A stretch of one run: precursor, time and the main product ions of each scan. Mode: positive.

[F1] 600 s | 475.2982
307.1091|100
251.0479|99
363.1738|99
308.1122|34
364.1763|19
473.3442|13
136.0611|9
147.1187|9
232.0608|9
419.2334|9
323.2967|8
179.0656|7
306.0878|6
252.0457|6
101.0580|6
387.1720|6
226.2130|5
269.0619|5
123.0403|5
148.1229|5
321.1754|5
418.7574|5
286.8896|5
147.9985|5
236.0521|5
281.0932|5
253.1038|5
347.1780|5
256.1259|5
292.1208|4
397.3440|4
473.4032|4

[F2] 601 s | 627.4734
308.2574|100
377.2797|41
627.4749|33
309.2601|21
233.1895|14
378.2832|11
102.0552|6
525.8948|5
196.1346|4
526.8981|4

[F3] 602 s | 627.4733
308.2577|100
377.2797|40
627.4745|31
233.1893|20
309.2617|15
102.0552|11
378.2850|11
525.8947|6

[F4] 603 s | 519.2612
519.2614|100
364.1767|7
260.1656|6
517.3699|5
232.0609|4
183.0785|3
149.0211|3
107.0912|3
308.1183|3
125.0584|2
307.1104|2
123.0433|2
363.1788|2
157.0917|2
517.3340|2
123.0800|2
409.2630|2
251.0539|2
293.2068|2
163.0730|2
307.0911|2
227.1282|2
362.2761|2
421.2420|2
443.3309|2
419.2310|2
441.3148|2
504.2370|2
195.0578|2
198.1371|1
448.3508|1
233.0647|1

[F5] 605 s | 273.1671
273.1665|100
175.0631|54
188.0712|19
232.0611|18
159.0688|17
146.0604|11
200.0754|10
67.0529|8
257.2135|8
186.0787|8
217.1195|7
145.0850|7
228.1399|7
233.0696|6
187.0636|6
217.1031|6
189.0780|6

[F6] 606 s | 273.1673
175.0629|100
273.1710|96
160.0752|63
232.0578|62
159.0670|55
186.0571|49
202.0874|40
146.0597|33
159.0333|24
188.0697|24
147.0694|21
154.0621|21
213.0925|20
162.0572|20
142.0801|19

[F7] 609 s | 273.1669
175.0629|100
273.1658|88
172.0744|30
159.0706|25
146.0580|13
176.0676|12
144.9917|12
115.0540|10
162.0514|9
254.2524|9
160.0771|8
256.1389|8
174.0556|7
186.0553|7
243.1970|7
256.1842|7
130.0634|7
134.0634|7
167.1045|7
120.0447|7
130.0273|7
199.1513|7

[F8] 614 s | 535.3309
363.1717|100
307.1092|44
419.2336|35
497.2809|34
251.0461|25
364.1757|22
282.2806|14
308.1111|12
365.1771|7
420.2386|7
498.2829|7
475.2976|6
441.2132|6
299.3102|4

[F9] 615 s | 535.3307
363.1717|100
307.1089|62
497.2801|34
419.2353|32
251.0458|24
282.2782|19
364.1763|17
457.3514|12
475.2994|9
308.1135|8
498.2847|7
420.2387|7
441.2166|5
283.2832|4

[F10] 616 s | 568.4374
288.1947|100
286.1806|22
289.2003|17
283.2823|10
311.3143|9
568.4340|9
287.1827|8
135.1142|5
566.4573|5
282.2808|4

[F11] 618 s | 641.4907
233.1895|100
102.0557|41
641.4836|30
334.2385|25
391.2990|22
234.1948|21
335.2394|11
264.1230|10
260.1637|8
166.0910|7
392.2919|6
177.1245|5
639.4271|5
163.1165|5
165.1119|4
559.4052|4
639.3851|4

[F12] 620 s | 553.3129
363.1724|100
307.1109|61
419.2367|42
551.6320|32
251.0482|26
364.1751|22
308.1120|18
551.3650|16
260.1646|14
288.1940|13
295.2772|12
420.2454|11
296.2625|10
475.2948|9
362.2069|9
551.5107|9
79.0223|9
476.2945|8
298.2801|6
282.2835|6
186.0915|6
325.1206|5
467.2636|5
132.0856|5
314.2890|5
492.2860|5
471.3780|5
553.3132|5
253.0492|5
421.2388|4
550.6243|4
217.1287|4
251.1268|4
313.2815|4
368.2819|4
297.2667|4

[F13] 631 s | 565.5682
310.3105|100
282.2769|70
327.3364|33
299.3041|28
283.2840|22
565.5705|20
311.3119|19
309.3274|17
281.2950|14
485.3796|7
286.1811|6
136.0648|5
328.3436|5
312.3176|5
300.3074|5
314.2126|4
330.2017|4

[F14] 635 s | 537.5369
282.2784|100
299.3051|28
281.2936|26
283.2816|16
300.3117|9

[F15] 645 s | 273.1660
273.1672|100
175.0634|43
188.0745|12
159.0688|8
230.1395|6
143.0760|6
231.1244|6
176.0677|5
232.0560|5

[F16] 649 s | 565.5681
282.2786|100
310.3102|94
327.3367|42
311.3141|33
283.2827|26
299.3030|24
309.3298|24
565.5657|20
328.3403|13
288.1968|11
300.3065|11
563.3656|11
281.2931|8
286.1844|8
529.8898|8
260.1639|5
523.9038|4
525.9068|4
287.1807|4

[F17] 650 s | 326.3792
326.3782|100
186.2227|12
187.2249|4
255.1231|3
114.0700|3
223.9740|3
128.0334|2
71.0847|2
237.1419|2
193.0798|2
193.0467|2
239.1410|2
271.1498|2
245.9610|1
253.1042|1
266.0078|1

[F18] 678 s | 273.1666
273.1673|100
175.0605|34
188.0695|19
232.0594|9
146.0593|7
214.1648|7
231.0955|6
144.9974|6
160.0711|6
159.0670|6
204.1770|6
122.0345|6
194.1136|6

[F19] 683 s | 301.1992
301.1985|100
146.0610|9
188.0731|7
212.2337|6
113.0569|6
117.0705|5
159.1164|5

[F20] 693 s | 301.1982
301.1990|100
175.0618|14
105.0322|6
117.0686|6
255.1590|6
160.1288|5
241.1971|5

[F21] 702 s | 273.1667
273.1658|100
175.0653|29
232.0635|15
159.0659|9
176.0668|7
189.0732|6
146.0648|5
95.0891|5
108.0675|5
109.0995|5
132.9879|5
155.1031|5
210.1244|5
190.0833|5

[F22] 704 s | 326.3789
326.3777|100
186.2207|23
229.1038|3
71.0873|2
185.2076|2
183.0695|2
187.2264|2
137.0657|2
98.9845|2
184.2107|2
237.1076|2
197.0752|1
159.1106|1
191.0812|1
212.0688|1
223.9767|1

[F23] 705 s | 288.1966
288.1959|100
175.0626|36
188.0703|19
286.1740|8
202.0866|7
210.0774|6
174.0536|5
176.0637|4
124.0900|4
186.0958|4
255.1193|4
106.0383|4
232.0634|4
272.1750|3
245.9571|3
200.1053|3

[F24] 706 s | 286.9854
175.0617|100
186.0539|72
146.0643|56
240.2372|40
189.0763|38
130.0661|31
188.0712|29
203.0894|25
200.0724|22
199.1357|20
72.0450|18
119.0703|18
114.0935|17

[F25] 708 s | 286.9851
175.0633|100
186.0545|73
174.0525|35
146.0592|34
210.0779|34
198.0896|30
195.0931|29
189.0772|23
81.0689|20
186.2269|19
285.2046|19
149.1347|19
177.0718|18
100.0761|17
95.0847|17
187.0571|16
201.0798|15

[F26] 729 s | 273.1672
273.1665|100
232.0624|34
175.0632|14
250.0726|6
149.0710|6
159.0667|5

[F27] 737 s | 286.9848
175.0638|100
186.0540|83
146.0588|53
159.0669|21
171.0650|19
214.0837|17
202.0811|17
153.1074|16
241.2332|16

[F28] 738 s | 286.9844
175.0626|100
186.0539|74
187.0594|54
188.0727|47
69.0423|40
111.0817|38
146.0574|26
183.0693|25
148.0464|24
229.1064|22
171.0672|22
160.0352|21
123.0105|19
200.0719|19
245.0811|19

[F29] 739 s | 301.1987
301.1977|100
117.0714|12
255.1592|9
182.0353|6
157.0896|6
150.0528|5
191.1005|5

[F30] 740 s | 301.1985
301.1980|100
157.0951|9
240.2353|7
141.0661|6
157.0831|6
97.0672|5
161.0964|5
123.0784|5
159.1125|4

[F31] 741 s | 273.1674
273.1678|100
175.0645|19
162.0486|9
232.0608|8
144.9971|5
186.0547|5
200.0695|5

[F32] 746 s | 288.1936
288.1950|100
175.0591|16
210.0784|8
188.0688|8
187.0598|7
130.0808|6
207.0594|5
130.1582|5
186.0888|4
170.0780|4
109.1060|4
176.0654|4
286.1880|4
160.0788|4
215.0916|4

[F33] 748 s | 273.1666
273.1678|100
232.0593|18
271.1841|9
160.0769|7
149.0420|6
199.0912|5

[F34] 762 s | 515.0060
186.9942|100
104.9920|56
268.9972|56
187.9979|5
270.0006|4

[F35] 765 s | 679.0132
268.9974|100
186.9942|50
104.9921|12
433.0028|10
270.0016|6
351.0004|4

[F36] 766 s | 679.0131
268.9972|100
186.9949|45
433.0040|16
104.9918|8
270.0019|6
351.0029|6

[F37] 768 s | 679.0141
268.9974|100
186.9942|42
104.9913|14
433.0031|11
270.0029|8
351.0023|6

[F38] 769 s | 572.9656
268.9985|100
186.9945|90
104.9920|59
244.9538|58
228.9845|19
164.0295|16
162.0529|12
246.9516|12
80.9472|11
134.0187|9
162.9492|9
269.9999|7
245.9563|6
148.0345|6
164.9482|5
351.0024|5
326.0531|5
163.0566|4

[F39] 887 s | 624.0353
622.0288|100
540.0065|10

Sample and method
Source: Pseudomonas aeruginosa
Instrument: impact
Medium: LB
Setting: static 24-well plate, 37 C
Time: 72 h
Strain: PAO1
Project: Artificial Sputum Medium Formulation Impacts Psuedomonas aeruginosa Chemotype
